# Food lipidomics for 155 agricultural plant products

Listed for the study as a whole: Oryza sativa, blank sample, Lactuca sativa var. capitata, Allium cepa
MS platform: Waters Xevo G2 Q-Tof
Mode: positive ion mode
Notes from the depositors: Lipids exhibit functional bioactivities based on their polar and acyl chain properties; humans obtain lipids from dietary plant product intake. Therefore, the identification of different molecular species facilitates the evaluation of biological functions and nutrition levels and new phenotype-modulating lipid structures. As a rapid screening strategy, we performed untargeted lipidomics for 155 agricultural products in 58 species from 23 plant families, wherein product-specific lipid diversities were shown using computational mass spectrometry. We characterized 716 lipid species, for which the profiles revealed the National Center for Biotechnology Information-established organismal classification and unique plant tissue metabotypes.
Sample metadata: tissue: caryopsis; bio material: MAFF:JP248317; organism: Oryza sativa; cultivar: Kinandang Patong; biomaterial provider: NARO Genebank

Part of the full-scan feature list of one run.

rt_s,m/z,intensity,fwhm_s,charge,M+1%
20,218.141,6.3e2,5,-,-
20,260.150,1.4e3,21,-,-
20,237.169,9.6e2,9,-,-
20,139.052,8.7e2,9,-,-
20,264.170,7.9e2,6,-,-
20,366.195,6.7e2,6,-,-
20,207.164,6.4e2,3,-,-
20,198.148,6.2e2,2,-,-
21,255.161,1.7e3,20,-,-
21,201.114,1.6e3,11,-,-
21,185.118,1.2e3,14,-,-
21,237.149,1.1e3,9,-,-
21,169.124,1.1e3,11,-,-
21,243.129,1.0e3,5,-,-
21,153.092,1.0e3,6,-,-
21,283.157,9.5e2,5,-,-
21,251.192,9.0e2,3,-,-
21,215.127,7.5e2,9,-,-
21,109.102,7.4e2,5,-,-
21,173.129,7.3e2,3,-,-
21,337.206,7.1e2,4,-,-
21,368.221,6.5e2,6,-,-
21,293.202,6.3e2,4,-,-
21,155.071,6.0e2,9,-,-
21,170.128,2.0e3,14,-,-
21,274.165,9.5e2,11,-,-
21,297.167,8.6e2,10,-,-
21,217.105,8.2e2,6,-,-
21,183.139,8.0e2,13,-,-
21,245.148,7.3e2,3,-,-
21,198.156,6.8e2,9,-,-
21,251.123,6.5e2,2,-,-
21,318.190,6.5e2,7,-,-
21,237.114,6.5e2,5,-,-
22,317.116,1.4e3,7,-,-
22,209.153,1.2e3,6,-,-
22,391.286,1.2e3,13,-,-
22,267.158,1.2e3,7,-,-
22,215.163,9.6e2,5,-,-
22,321.208,8.8e2,11,-,-
22,143.073,6.4e2,8,-,-
23,296.183,7.2e2,6,-,-
23,293.179,7.0e2,6,-,-
23,244.192,1.8e3,7,-,-
23,319.190,1.2e3,5,-,-
23,269.135,1.1e3,7,-,-
23,353.233,9.6e2,9,-,-
23,163.076,9.6e2,4,-,-
23,352.250,6.7e2,6,-,-
23,227.158,6.2e2,3,-,-
24,348.188,9.9e2,6,-,-
24,230.177,5.9e2,8,-,-
25,310.202,9.1e2,6,-,-
25,302.146,8.5e2,6,-,-
26,348.274,1.0e3,8,-,-
26,350.217,9.2e2,7,-,-
26,151.097,8.7e2,5,-,-
26,235.170,6.5e2,4,-,-
27,250.174,9.4e2,4,-,-
27,315.193,9.3e2,11,-,-
27,193.156,7.9e2,5,-,-
27,251.125,6.4e2,7,-,-
27,257.139,6.2e2,3,-,-
28,211.169,7.8e2,7,-,-
28,319.193,7.6e2,2,-,-
28,229.099,7.5e2,3,-,-
28,309.214,6.1e2,3,-,-
28,243.126,6.0e2,9,-,-
28,169.120,5.9e2,4,-,-
28,224.170,1.1e3,2,-,-
28,283.155,7.9e2,3,-,-
28,295.226,7.1e2,4,-,-
28,221.160,6.7e2,3,-,-
28,266.187,1.1e3,2,-,-
28,235.164,8.7e2,2,-,-
28,269.144,6.9e2,4,-,-
28,103.958,6.5e2,4,-,-
28,129.103,6.1e2,12,-,-
28,285.173,6.0e2,3,-,-
28,188.959,1.4e3,16,-,-
28,190.958,1.1e3,12,-,-
28,241.144,9.5e2,3,-,-
28,293.174,7.0e2,6,-,-
28,113.060,6.9e2,3,-,-
29,244.152,2.1e3,5,-,-
29,223.132,9.8e2,8,-,-
29,195.102,8.8e2,11,-,-
29,193.161,6.0e2,5,-,-
29,229.200,1.4e3,7,-,-
29,171.100,1.1e3,2,-,-
29,301.158,6.3e2,4,-,-
30,253.143,1.2e3,14,-,-
30,350.204,1.1e3,4,-,-
30,153.095,9.8e2,3,-,-
30,271.156,7.5e2,6,-,-
30,195.136,1.4e3,11,-,-
30,165.093,7.1e2,2,-,-
30,297.166,6.7e2,3,-,-
30,288.183,1.0e3,12,-,-
30,248.171,8.6e2,2,-,-
